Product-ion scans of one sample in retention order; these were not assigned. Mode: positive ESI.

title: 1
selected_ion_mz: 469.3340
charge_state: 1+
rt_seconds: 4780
peakList:
  113.0744: 3
  157.1040: 5
  171.0848: 4
  235.0813: 5
  239.0793: 7
  251.2107: 4
  281.3085: 4
  295.1225: 11
  313.3260: 6
  315.3744: 6
  329.2231: 56
  397.3915: 10
  407.4558: 13
  409.2760: 10
  410.4639: 6
  411.2195: 7
  413.0983: 100
  414.2135: 17
  433.4010: 6
  451.3677: 78
  452.3340: 98
  460.3709: 11

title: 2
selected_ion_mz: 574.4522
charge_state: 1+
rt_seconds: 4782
peakList:
  128.1078: 71
  195.0602: 9
  227.0645: 13
  228.2305: 9
  343.1887: 12
  352.3483: 14
  361.3590: 14
  405.7561: 15
  433.7620: 24
  447.4788: 58
  450.3619: 9
  492.4182: 10
  497.5227: 11
  514.5114: 32
  529.5119: 10
  532.4792: 11
  535.2818: 14
  538.4100: 13
  556.5134: 100
  557.4099: 72
  558.6098: 14
  565.8809: 21

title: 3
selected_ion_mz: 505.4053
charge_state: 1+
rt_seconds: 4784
peakList:
  191.1115: 2
  207.1490: 3
  209.1753: 4
  217.1857: 2
  237.2149: 2
  267.0507: 2
  281.1328: 2
  311.0983: 4
  333.4049: 3
  384.8484: 3
  388.2253: 3
  417.4248: 6
  442.3503: 3
  445.4985: 3
  448.4143: 3
  459.5131: 5
  469.4717: 5
  478.3578: 5
  487.4484: 39
  488.3672: 100
  489.4743: 4
  496.8569: 2

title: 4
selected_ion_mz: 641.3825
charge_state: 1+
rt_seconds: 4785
peakList:
  195.0172: 100
  267.2731: 8
  339.1947: 7
  340.2630: 16
  363.4322: 9
  385.3209: 7
  388.2860: 12
  389.4344: 10
  435.3056: 7
  473.1815: 10
  511.4655: 6
  525.4301: 6
  565.6337: 6
  581.6148: 21
  583.7006: 9
  584.3944: 6
  585.4481: 12
  595.5576: 8
  622.8050: 17
  623.6906: 86
  624.4518: 55
  625.1639: 12

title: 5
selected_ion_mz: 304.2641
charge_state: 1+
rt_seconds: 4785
peakList:
  118.9849: 5
  133.9447: 1
  187.0829: 1
  219.8827: 3
  237.8935: 7
  244.0777: 1
  286.2175: 2
  304.2643: 100

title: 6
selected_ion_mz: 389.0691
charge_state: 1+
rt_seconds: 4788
peakList:
  137.0363: 9
  168.1099: 8
  233.2434: 8
  240.0271: 5
  259.0625: 5
  265.1611: 5
  279.3246: 8
  288.2930: 5
  301.1140: 5
  319.6967: 5
  328.1968: 9
  329.1283: 14
  330.2536: 13
  333.1790: 17
  345.0976: 5
  347.1945: 16
  353.3549: 11
  370.3627: 31
  371.2452: 100
  372.3221: 36
  373.1260: 4
  380.3000: 7

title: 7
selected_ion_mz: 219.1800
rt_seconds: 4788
peakList:
  95.0502: 9
  105.0459: 11
  141.0019: 70
  203.1454: 2
  219.1765: 100

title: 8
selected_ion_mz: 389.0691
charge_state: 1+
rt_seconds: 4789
peakList:
  95.0805: 5
  109.1190: 4
  215.1411: 5
  231.1729: 9
  262.3131: 5
  279.2723: 12
  311.2442: 6
  312.3233: 3
  315.0981: 4
  317.2378: 3
  331.2667: 4
  332.1989: 8
  333.2559: 10
  342.1724: 9
  343.4205: 6
  344.2099: 6
  345.2778: 4
  353.3562: 18
  354.2975: 8
  361.1538: 11
  371.2376: 100
  372.3767: 67

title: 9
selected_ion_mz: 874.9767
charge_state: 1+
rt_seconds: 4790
peakList:
  365.2768: 2
  417.5127: 2
  468.4881: 3
  566.6770: 3
  575.7222: 8
  577.6840: 6
  601.6411: 10
  603.5005: 6
  712.6169: 2
  736.8308: 2
  744.6414: 3
  776.9882: 3
  789.9532: 3
  815.7079: 2
  816.7329: 4
  838.8914: 2
  839.9053: 4
  842.6230: 2
  856.8207: 12
  857.9895: 100
  858.7230: 3
  865.2811: 3

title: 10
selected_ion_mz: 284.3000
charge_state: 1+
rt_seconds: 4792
peakList:
  123.1477: 2
  136.1718: 3
  142.1132: 2
  149.1550: 2
  150.1656: 4
  154.1976: 2
  158.1815: 3
  164.1527: 3
  165.2103: 2
  179.2323: 2
  185.1567: 2
  186.1809: 3
  193.1765: 2
  200.2118: 4
  214.1975: 2
  228.2809: 3
  248.2634: 29
  249.2411: 52
  249.8689: 3
  265.2915: 3
  266.2818: 68
  267.2742: 100

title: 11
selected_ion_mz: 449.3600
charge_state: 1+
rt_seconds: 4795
peakList:
  141.1286: 77
  142.1547: 61
  143.1657: 14
  149.0637: 4
  150.0489: 4
  151.1979: 6
  179.2072: 4
  210.1752: 4
  289.2866: 28
  290.2357: 100
  291.1644: 77
  295.1271: 4
  307.3214: 17
  308.2258: 36
  309.2868: 36
  338.3161: 3
  389.3024: 31
  393.2545: 15
  401.4084: 4
  403.2119: 4
  405.3555: 3
  431.4410: 50

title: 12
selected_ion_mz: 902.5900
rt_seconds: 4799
peakList:
  270.1862: 15
  311.2216: 25
  318.2356: 12
  326.1571: 14
  351.2907: 7
  602.0492: 10
  603.5953: 100
  604.6470: 21
  605.4867: 24
  631.5917: 37
  650.6904: 40
  654.8480: 11
  660.7540: 10
  677.4182: 21
  684.4353: 17
  797.5723: 9
  816.2278: 23
  825.7363: 53
  842.5164: 10
  866.7271: 24
  884.9279: 55
  885.8505: 50

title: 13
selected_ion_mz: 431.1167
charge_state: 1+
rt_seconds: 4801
peakList:
  90.9343: 3
  91.0586: 2
  98.9853: 100
  110.9148: 2
  132.9429: 3
  160.1763: 3
  174.1503: 5
  195.0387: 3
  208.9553: 27
  210.9512: 8
  215.1135: 3
  256.0930: 3
  269.1711: 2
  316.9289: 21
  361.0283: 11
  361.7540: 3
  413.0806: 8

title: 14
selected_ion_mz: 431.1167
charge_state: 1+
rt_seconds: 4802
peakList:
  179.1217: 9
  195.1571: 8
  208.9531: 21
  221.1907: 3
  237.1026: 60
  297.2878: 6
  301.2623: 3
  311.3237: 11
  318.8263: 41
  320.9622: 97
  341.0340: 3
  342.0673: 11
  343.0693: 24
  371.2332: 15
  372.3992: 4
  375.1432: 100
  385.3081: 7
  397.1852: 4
  401.4269: 4
  412.4869: 27
  413.2669: 45
  414.2168: 20

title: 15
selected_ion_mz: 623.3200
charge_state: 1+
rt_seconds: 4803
peakList:
  117.0111: 8
  147.1188: 2
  165.0314: 2
  244.9990: 2
  271.2082: 1
  272.2093: 3
  273.2182: 2
  279.1174: 2
  321.0328: 2
  353.1912: 3
  361.1013: 5
  377.0955: 2
  378.0949: 2
  387.1504: 2
  417.1622: 8
  429.0702: 4
  433.1591: 11
  434.1609: 21
  435.1639: 11
  510.1950: 2
  511.1928: 3
  623.3230: 100

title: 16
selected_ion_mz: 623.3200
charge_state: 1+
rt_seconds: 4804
peakList:
  215.1341: 4
  241.2111: 3
  242.2541: 6
  271.2202: 3
  272.2272: 7
  273.2940: 8
  279.1359: 3
  280.1597: 4
  335.2457: 8
  336.2976: 12
  337.2353: 9
  361.1555: 13
  417.1778: 83
  433.3332: 6
  434.2270: 11
  435.2768: 5
  510.2455: 13
  511.2628: 33
  565.6959: 7
  566.5182: 23
  567.3443: 100
  605.6544: 5

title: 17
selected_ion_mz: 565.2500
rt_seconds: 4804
peakList:
  95.0865: 4
  97.1023: 3
  109.1021: 3
  159.0813: 3
  213.1668: 3
  215.1453: 10
  223.0542: 13
  271.2086: 17
  279.1173: 19
  281.2980: 42
  282.2819: 96
  299.3087: 82
  309.3296: 42
  310.3135: 100
  327.3401: 90
  335.1807: 14
  377.0916: 4
  453.1275: 12
  509.1897: 34
  514.5148: 2
  547.5627: 4
  565.2545: 30

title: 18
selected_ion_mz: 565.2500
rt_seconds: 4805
peakList:
  215.1333: 5
  241.2061: 4
  243.1600: 2
  271.2436: 9
  279.2206: 3
  281.3308: 69
  282.2943: 21
  283.2286: 3
  299.3441: 31
  309.3669: 92
  310.3826: 17
  335.2812: 13
  371.2441: 3
  453.2005: 10
  477.3848: 1
  501.5309: 2
  505.5372: 2
  506.6501: 2
  509.2669: 100
  509.9983: 2
  547.6073: 34
  548.4902: 7

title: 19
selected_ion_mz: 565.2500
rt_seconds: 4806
peakList:
  179.2099: 2
  215.2193: 4
  241.2426: 3
  271.2332: 10
  279.2035: 8
  281.3006: 85
  282.2765: 15
  283.1998: 2
  299.3672: 24
  309.3336: 87
  310.3848: 18
  327.3380: 31
  335.2009: 18
  371.1643: 3
  377.3236: 2
  453.2116: 3
  509.2253: 100
  510.1807: 3
  519.4247: 2
  529.5441: 2
  547.3847: 7
  547.9883: 27

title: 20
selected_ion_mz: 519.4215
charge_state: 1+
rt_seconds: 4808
peakList:
  128.0864: 9
  179.1482: 6
  209.1732: 12
  233.2162: 8
  263.2831: 5
  277.1568: 8
  279.3169: 6
  283.2453: 15
  311.2783: 11
  376.8473: 6
  459.2173: 8
  461.5505: 9
  475.4635: 8
  476.6770: 9
  483.5460: 9
  486.4974: 7
  490.7705: 7
  500.9401: 30
  501.5752: 100
  502.5560: 50
  503.3997: 21
  511.4286: 6

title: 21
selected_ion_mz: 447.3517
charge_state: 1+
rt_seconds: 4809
peakList:
  99.1375: 21
  141.0804: 73
  148.9849: 7
  286.7691: 1
  289.0923: 100
  307.2057: 35
  307.9644: 1
  428.9305: 1

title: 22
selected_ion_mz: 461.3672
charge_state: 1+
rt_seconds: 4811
peakList:
  99.0910: 34
  141.0727: 74
  148.9884: 18
  155.1693: 52
  167.1592: 3
  248.1007: 2
  286.8519: 4
  289.1721: 100
  289.9625: 2
  303.1151: 82
  307.2583: 40
  321.2672: 38
  375.3991: 2
  387.4620: 3
  404.3715: 3
  415.3272: 5
  425.1714: 3
  433.3125: 2
  442.2916: 3
  443.5010: 26
  444.3965: 4
  452.9030: 5

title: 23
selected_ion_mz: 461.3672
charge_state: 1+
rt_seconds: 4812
peakList:
  141.1513: 67
  149.0374: 14
  151.0222: 1
  155.0938: 43
  167.0721: 7
  289.0522: 100
  289.9360: 1
  303.0663: 73
  303.7043: 2
  307.2339: 40
  317.1718: 2
  321.2080: 40
  322.1783: 2
  329.1538: 2
  347.3398: 2
  372.9916: 1
  402.2219: 2
  419.3937: 3
  424.3329: 3
  443.4602: 20
  444.4462: 2
  447.7963: 2

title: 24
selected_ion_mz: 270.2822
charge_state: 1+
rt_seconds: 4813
peakList:
  136.1461: 5
  139.0790: 8
  158.1776: 83
  161.0387: 4
  174.2144: 8
  177.0055: 10
  183.1802: 3
  190.2068: 6
  193.1183: 11
  196.1400: 13
  206.1752: 5
  210.1060: 28
  212.2101: 14
  224.2748: 10
  227.1970: 8
  228.1764: 34
  234.2271: 19
  235.2724: 14
  237.2558: 9
  239.2465: 5
  252.2523: 100
  253.2937: 39

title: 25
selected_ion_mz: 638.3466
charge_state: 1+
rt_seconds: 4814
peakList:
  337.0266: 4
  338.0318: 2
  393.0901: 9
  394.0931: 7
  470.1255: 2
  525.1845: 8
  526.1882: 27
  581.2480: 15
  582.2514: 100

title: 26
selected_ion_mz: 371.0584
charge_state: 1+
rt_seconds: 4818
peakList:
  129.0086: 3
  132.9898: 1
  147.0730: 2
  195.0345: 19
  203.0706: 2
  234.9666: 1
  237.1726: 2
  241.2565: 2
  252.9581: 2
  259.1614: 13
  268.8784: 4
  287.0775: 3
  294.9836: 10
  310.9955: 9
  313.1638: 2
  327.3019: 1
  328.9776: 100
  329.8922: 1
  353.0989: 20
  355.0855: 44
  355.7496: 1

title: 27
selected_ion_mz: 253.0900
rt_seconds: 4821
peakList:
  108.9278: 61
  113.9616: 6
  116.9693: 55
  126.9385: 16
  132.9643: 57
  141.0543: 6
  150.9570: 35
  150.9749: 12
  160.0339: 6
  168.9859: 100
  193.0045: 35
  195.0348: 7
  211.0330: 57
  235.1109: 54
  235.1666: 9
  236.2392: 9

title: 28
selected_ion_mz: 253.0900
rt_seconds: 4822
peakList:
  111.1331: 3
  123.8410: 2
  125.1048: 3
  137.1244: 7
  151.0386: 10
  152.9100: 5
  156.0222: 2
  161.1513: 3
  169.0808: 15
  174.9120: 4
  177.1472: 4
  180.1734: 3
  189.2264: 2
  193.0743: 100
  195.1176: 36
  197.1364: 2
  207.1794: 2
  211.0077: 83
  225.2091: 12
  233.8795: 3
  235.2223: 62
  236.0170: 6

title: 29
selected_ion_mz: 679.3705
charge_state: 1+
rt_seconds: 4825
peakList:
  345.0272: 7
  411.7874: 7
  413.2679: 10
  421.7579: 7
  447.3515: 9
  455.4724: 11
  471.5128: 7
  511.4912: 12
  535.3608: 9
  539.7618: 16
  564.6973: 8
  567.5157: 16
  581.8531: 7
  605.5721: 7
  619.2083: 9
  621.6047: 7
  623.5167: 32
  637.7429: 9
  643.2842: 6
  644.4816: 7
  661.5877: 100
  662.5471: 71

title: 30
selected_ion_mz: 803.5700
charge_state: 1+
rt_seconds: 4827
peakList:
  174.2035: 3
  203.1686: 7
  204.1556: 6
  219.1489: 88
  220.1174: 100
  221.1282: 15
  441.4509: 3
  444.3353: 4
  561.4526: 4
  703.6182: 4
  709.4103: 10
  710.3776: 7
  714.4332: 4
  715.5703: 3
  722.2698: 3
  730.5587: 20
  743.7830: 14
  747.4260: 4
  750.3864: 4
  768.7048: 7
  785.6525: 30
  786.5406: 42

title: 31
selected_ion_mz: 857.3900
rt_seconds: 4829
peakList:
  195.0957: 33
  219.2284: 16
  237.1181: 19
  572.7278: 16
  579.5311: 12
  595.7905: 13
  618.5109: 22
  628.6625: 18
  673.6295: 24
  680.8755: 13
  688.7939: 12
  689.6816: 19
  702.7083: 21
  744.0276: 21
  767.9402: 14
  783.8094: 14
  796.4780: 16
  797.9170: 14
  812.6610: 35
  822.1224: 15
  839.0840: 100
  839.9529: 56

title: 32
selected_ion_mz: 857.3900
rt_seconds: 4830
peakList:
  195.0769: 28
  351.3549: 14
  365.2487: 10
  413.1688: 8
  453.3933: 13
  494.4471: 16
  501.8156: 11
  514.6033: 11
  552.7203: 12
  561.4543: 12
  587.5299: 9
  602.6478: 9
  632.9067: 11
  652.6084: 10
  671.9095: 13
  685.9326: 21
  742.0449: 12
  795.0347: 12
  799.8156: 16
  822.1350: 14
  839.0303: 100
  839.8622: 83

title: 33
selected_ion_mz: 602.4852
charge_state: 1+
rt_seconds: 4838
peakList:
  133.1692: 8
  156.1443: 27
  196.0148: 9
  303.2736: 7
  472.4318: 7
  473.3607: 10
  490.3012: 7
  525.7164: 9
  542.2815: 8
  544.2119: 10
  546.5364: 21
  549.5358: 8
  555.6871: 12
  556.4905: 7
  558.4417: 7
  566.4113: 21
  567.3622: 11
  583.5316: 7
  584.6577: 100
  585.5795: 40
  586.3735: 12
  592.9744: 8

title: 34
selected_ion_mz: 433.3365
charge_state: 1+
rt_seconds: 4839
peakList:
  98.9853: 100
  104.9304: 2
  109.9879: 2
  134.1539: 2
  147.1185: 8
  149.0249: 40
  208.9554: 15
  210.9521: 21
  212.9501: 3
  223.0554: 2
  227.2832: 2
  244.9995: 15
  276.7498: 2
  284.2880: 2
  302.7274: 2
  310.2040: 2
  321.0328: 6
  349.8333: 3
  377.0938: 10

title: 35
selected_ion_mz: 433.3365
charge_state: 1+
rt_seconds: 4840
peakList:
  99.1304: 24
  127.0679: 54
  141.1142: 69
  149.0469: 26
  210.7942: 16
  223.0688: 3
  245.0193: 4
  269.2830: 3
  275.2233: 85
  279.1401: 7
  289.1906: 95
  293.1296: 33
  307.2530: 23
  318.9706: 10
  321.0087: 100
  321.9406: 9
  322.9199: 79
  324.0865: 5
  377.2074: 36
  405.3306: 5
  415.2480: 21
  416.3516: 23

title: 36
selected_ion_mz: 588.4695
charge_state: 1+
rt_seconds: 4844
peakList:
  142.1577: 100
  318.3005: 13
  397.2975: 12
  415.3104: 22
  424.3522: 14
  425.4156: 15
  447.4073: 23
  462.4155: 30
  477.3642: 13
  510.3195: 15
  527.9052: 19
  528.6370: 38
  531.5038: 21
  532.6708: 33
  534.6026: 17
  536.0829: 31
  552.6166: 18
  553.7841: 23
  560.5286: 13
  570.0224: 35
  570.6226: 77
  571.4904: 97

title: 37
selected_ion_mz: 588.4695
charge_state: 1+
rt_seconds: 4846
peakList:
  142.1479: 73
  295.2657: 21
  318.3347: 19
  331.3529: 18
  363.2650: 24
  401.4317: 19
  414.1490: 17
  429.2881: 20
  447.3976: 30
  455.2095: 16
  471.1773: 21
  480.5239: 19
  495.2826: 16
  525.2863: 38
  526.1714: 21
  528.5477: 33
  534.4211: 22
  544.5728: 21
  552.4238: 20
  553.5189: 68
  570.5394: 100
  571.5525: 93

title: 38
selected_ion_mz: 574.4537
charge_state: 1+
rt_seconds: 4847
peakList:
  128.0555: 62
  142.0873: 34
  162.1131: 20
  227.1296: 15
  248.2054: 18
  292.2952: 24
  293.1728: 41
  309.8363: 21
  355.2640: 16
  386.3513: 25
  417.9855: 13
  447.4801: 85
  486.3113: 18
  496.2156: 17
  514.4968: 56
  515.1445: 17
  516.4721: 25
  517.7319: 16
  521.6458: 15
  556.5290: 100
  557.5795: 91
  565.3311: 38

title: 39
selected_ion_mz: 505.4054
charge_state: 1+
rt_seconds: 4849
peakList:
  177.2015: 3
  182.2087: 2
  223.0766: 4
  238.1973: 3
  239.2747: 2
  241.1677: 3
  255.1563: 4
  351.4361: 3
  362.3472: 3
  373.0461: 2
  393.4767: 3
  417.3902: 3
  446.1039: 3
  447.3912: 6
  470.2124: 3
  478.2941: 11
  486.3043: 2
  487.4320: 67
  488.4036: 100
  489.2963: 3
  490.4790: 3
  497.0907: 5

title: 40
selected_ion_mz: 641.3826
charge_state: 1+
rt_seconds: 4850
peakList:
  194.9886: 100
  252.2190: 6
  340.0422: 5
  371.2904: 4
  372.4222: 4
  393.4818: 7
  416.3789: 4
  430.4206: 5
  483.1464: 4
  496.4130: 4
  524.5515: 4
  553.7318: 15
  567.5400: 3
  581.3220: 9
  583.6863: 14
  585.2750: 13
  598.0319: 4
  613.3904: 6
  622.5400: 10
  623.7645: 37
  624.5859: 77
  625.2143: 4

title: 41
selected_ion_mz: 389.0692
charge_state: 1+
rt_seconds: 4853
peakList:
  121.1012: 4
  137.1123: 8
  153.1469: 5
  166.1896: 5
  233.2781: 5
  245.2016: 4
  250.3130: 5
  262.2917: 4
  271.1785: 8
  279.1695: 9
  297.2966: 6
  305.2310: 5
  318.2784: 10
  329.3235: 13
  332.6579: 7
  333.3006: 15
  343.3714: 6
  344.6864: 6
  348.2856: 6
  361.3980: 10
  371.2987: 100
  372.2379: 38

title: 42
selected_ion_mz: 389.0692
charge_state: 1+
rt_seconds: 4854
peakList:
  119.0678: 3
  122.1349: 3
  205.1353: 2
  231.0750: 3
  249.2914: 5
  259.2668: 3
  269.2223: 4
  277.1773: 4
  282.3469: 5
  293.2606: 3
  313.3248: 3
  327.1777: 3
  328.1868: 3
  329.2424: 3
  343.0722: 3
  344.2058: 4
  347.2953: 7
  353.3967: 7
  359.3189: 2
  361.4304: 9
  371.1591: 100
  372.2325: 24

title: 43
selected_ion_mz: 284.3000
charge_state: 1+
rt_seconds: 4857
peakList:
  109.1424: 2
  111.1440: 3
  137.1407: 3
  138.1530: 2
  143.1457: 3
  149.1065: 2
  150.1272: 2
  152.1753: 2
  157.1685: 3
  166.2036: 2
  170.2109: 2
  172.1760: 2
  213.2374: 2
  214.2564: 3
  224.2055: 2
  226.2057: 3
  228.2767: 2
  247.2346: 6
  248.2748: 34
  249.2964: 49
  266.2787: 59
  267.2641: 100

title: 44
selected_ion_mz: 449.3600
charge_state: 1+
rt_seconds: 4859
peakList:
  141.1057: 90
  142.1446: 63
  143.1571: 20
  149.1384: 12
  150.0369: 9
  167.0774: 7
  169.1018: 6
  187.1313: 5
  289.2198: 43
  290.1550: 78
  291.1368: 100
  307.2637: 10
  308.1830: 24
  309.1960: 35
  309.9352: 5
  319.3307: 5
  388.3698: 6
  389.2302: 10
  393.2366: 13
  431.4906: 50
  432.3521: 14
  449.3596: 10

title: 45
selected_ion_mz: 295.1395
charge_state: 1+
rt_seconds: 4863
peakList:
  109.1018: 17
  116.9694: 70
  122.9123: 16
  123.0820: 23
  127.1130: 12
  138.0832: 13
  149.1328: 14
  178.9756: 100
  180.9176: 88
  235.0378: 21
  257.1415: 12
  277.2096: 32
  278.2192: 14
  295.1438: 12

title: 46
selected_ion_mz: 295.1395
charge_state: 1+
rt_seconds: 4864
peakList:
  119.0827: 4
  123.0483: 8
  149.0812: 4
  151.1484: 4
  164.8987: 6
  183.2019: 9
  193.0525: 5
  197.1012: 4
  199.1861: 4
  207.2094: 8
  220.2789: 8
  233.2448: 4
  235.1157: 28
  237.2256: 23
  239.2171: 10
  249.2819: 8
  252.1971: 4
  253.1011: 12
  259.1880: 11
  267.2163: 3
  277.1723: 100
  277.9851: 27

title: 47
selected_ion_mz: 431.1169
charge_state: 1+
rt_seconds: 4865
peakList:
  92.0344: 1
  98.9852: 100
  125.0780: 2
  163.8825: 2
  174.1510: 2
  195.0359: 3
  208.9552: 26
  210.9522: 12
  222.7647: 2
  253.8488: 2
  253.9320: 2
  281.0542: 1
  281.0746: 1
  287.9553: 2
  316.9286: 18
  320.9241: 2
  356.8388: 2
  361.0306: 7
  394.1294: 2
  413.0818: 5
  413.4147: 2
  417.3003: 2

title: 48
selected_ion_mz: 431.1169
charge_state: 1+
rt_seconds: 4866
peakList:
  99.1277: 2
  125.1253: 5
  141.1213: 3
  174.1822: 2
  208.9430: 10
  211.0067: 6
  236.2237: 3
  237.0418: 40
  237.9287: 2
  311.3248: 5
  318.8796: 54
  319.8784: 4
  320.8763: 100
  343.0699: 19
  371.2038: 7
  373.3072: 3
  375.2339: 31
  387.3326: 5
  412.7100: 9
  413.4086: 21
  414.2037: 13
  415.1958: 2

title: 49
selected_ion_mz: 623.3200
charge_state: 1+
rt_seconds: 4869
peakList:
  215.2394: 4
  242.2994: 4
  271.2937: 6
  272.2104: 7
  273.2432: 9
  280.0962: 4
  335.2480: 6
  336.2293: 11
  337.1870: 5
  361.1499: 12
  417.1818: 85
  429.1442: 5
  433.1624: 13
  434.2146: 17
  435.3764: 7
  509.2620: 7
  510.2521: 16
  511.3177: 33
  565.5815: 4
  566.4980: 29
  567.3259: 100
  605.5715: 4

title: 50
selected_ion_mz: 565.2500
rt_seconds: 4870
peakList:
  95.0867: 3
  97.1021: 3
  109.1025: 4
  159.0815: 3
  215.1451: 9
  223.0540: 14
  243.1782: 3
  271.2081: 16
  279.1177: 14
  281.2983: 21
  282.2819: 100
  297.1281: 3
  299.3089: 37
  309.3289: 20
  310.3136: 96
  327.3402: 34
  335.1820: 5
  377.0956: 7
  397.0701: 2
  453.1261: 11
  509.1890: 15
  565.2532: 14

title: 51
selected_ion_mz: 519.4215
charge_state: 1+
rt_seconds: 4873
peakList:
  111.1346: 7
  135.1744: 10
  239.1791: 7
  265.2335: 10
  281.1731: 19
  283.1493: 9
  291.1415: 7
  311.3096: 10
  361.2997: 7
  379.3267: 14
  407.3633: 13
  431.3273: 7
  459.3229: 19
  460.5124: 10
  465.4389: 14
  483.6505: 7
  487.5215: 11
  489.5186: 8
  501.4438: 100
  502.4618: 26
  503.5029: 20
  510.2426: 9

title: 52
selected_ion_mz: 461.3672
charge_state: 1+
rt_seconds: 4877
peakList:
  83.1156: 10
  99.0842: 32
  113.0833: 5
  141.1442: 71
  149.0116: 11
  155.1361: 46
  163.0297: 2
  167.0735: 7
  193.1012: 2
  263.2973: 2
  289.1379: 100
  303.1738: 59
  307.2034: 40
  321.1944: 36
  331.9912: 2
  342.2444: 2
  387.2893: 2
  402.1910: 2
  425.2409: 5
  427.2818: 2
  443.2921: 10
  444.3441: 3

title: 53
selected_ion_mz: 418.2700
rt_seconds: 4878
peakList:
  148.0157: 15
  152.1949: 14
  154.1989: 15
  165.1042: 20
  193.0608: 18
  237.1299: 23
  251.1876: 45
  279.1201: 15
  280.2117: 14
  306.1861: 22
  318.2731: 19
  330.2570: 21
  336.3629: 12
  358.3383: 72
  360.2378: 20
  361.1765: 29
  362.3051: 100
  363.1998: 16
  372.3342: 13
  376.7120: 26
  388.4286: 14
  401.3072: 71

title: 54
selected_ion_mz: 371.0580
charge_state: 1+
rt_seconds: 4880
peakList:
  128.9470: 3
  147.0583: 2
  161.0415: 2
  195.0496: 23
  203.2523: 2
  237.1166: 2
  241.1515: 2
  259.1101: 7
  268.8479: 4
  286.9195: 2
  295.0055: 10
  311.0545: 8
  313.0561: 1
  329.0211: 100
  330.0179: 2
  353.0340: 20
  354.0660: 2
  355.0956: 30

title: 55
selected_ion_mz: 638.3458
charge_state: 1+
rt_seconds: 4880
peakList:
  147.1191: 1
  337.0267: 4
  338.0307: 2
  393.0894: 9
  394.0936: 7
  469.1220: 1
  470.1265: 1
  525.1852: 10
  526.1884: 29
  581.2482: 15
  582.2518: 100

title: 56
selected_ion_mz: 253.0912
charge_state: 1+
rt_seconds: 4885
peakList:
  98.9854: 10
  108.9276: 96
  110.9803: 7
  116.9693: 100
  126.9385: 14
  132.9642: 80
  137.0972: 8
  149.1332: 7
  150.9570: 30
  168.9859: 92
  172.0045: 6
  193.0045: 22
  193.0241: 9
  195.0367: 15
  211.0325: 53
  218.8717: 6
  235.1102: 86
  237.9387: 7

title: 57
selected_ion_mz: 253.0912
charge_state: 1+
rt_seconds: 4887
peakList:
  59.0637: 10
  85.0408: 2
  97.0426: 4
  115.1062: 4
  119.1157: 3
  147.1158: 5
  150.9686: 9
  155.1172: 2
  168.9923: 3
  174.9762: 8
  177.1359: 3
  192.9724: 100
  193.8473: 4
  195.1149: 34
  207.2321: 6
  210.1978: 5
  211.0862: 89
  217.2420: 22
  220.9829: 2
  225.0128: 4
  235.1177: 33
  236.1425: 6

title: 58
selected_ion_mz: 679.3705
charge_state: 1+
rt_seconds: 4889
peakList:
  219.2623: 6
  245.2890: 7
  359.1491: 8
  366.3519: 7
  379.2696: 7
  383.9456: 7
  399.4418: 6
  410.4146: 8
  413.3202: 5
  437.4411: 6
  449.5215: 9
  450.5252: 6
  451.9796: 7
  517.3617: 5
  522.5254: 5
  546.3655: 5
  621.4428: 6
  623.5463: 12
  651.7814: 8
  660.5425: 14
  661.6140: 76
  662.6281: 100

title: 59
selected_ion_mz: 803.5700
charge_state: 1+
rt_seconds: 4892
peakList:
  184.1027: 6
  204.1687: 10
  219.1343: 87
  220.1096: 100
  221.2261: 20
  438.3838: 6
  479.5077: 5
  561.2112: 12
  616.6223: 5
  630.4390: 6
  637.5406: 5
  658.3765: 6
  673.8701: 9
  701.6041: 9
  709.2443: 10
  710.3724: 11
  729.7311: 6
  730.5668: 15
  746.4985: 6
  784.7269: 12
  785.6624: 39
  786.6135: 41

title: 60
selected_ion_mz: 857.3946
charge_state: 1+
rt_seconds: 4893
peakList:
  194.9907: 27
  234.2379: 12
  235.0102: 14
  375.4503: 15
  487.8375: 13
  520.8178: 12
  601.6451: 25
  615.8553: 12
  625.6604: 16
  639.6327: 11
  646.1594: 21
  677.6891: 13
  692.1841: 24
  781.9331: 25
  783.1582: 16
  798.0066: 22
  813.7115: 20
  821.6562: 25
  825.3060: 18
  839.0214: 100
  839.8942: 35
  841.1772: 19

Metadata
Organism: Mus musculus
Instrument: LTQ Orbitrap Velos
Study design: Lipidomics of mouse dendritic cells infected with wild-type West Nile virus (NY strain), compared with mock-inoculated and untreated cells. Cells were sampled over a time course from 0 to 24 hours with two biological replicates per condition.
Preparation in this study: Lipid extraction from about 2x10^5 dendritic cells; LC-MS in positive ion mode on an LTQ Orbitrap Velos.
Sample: treatment: mock inoculum; time: 4 h; method: lipidomics, positive mode, LTQ Orbitrap Velos; material: dendritic cells
Data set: Mouse dendritic cell lipidome response to wild-type West Nile virus (WNV-NY)
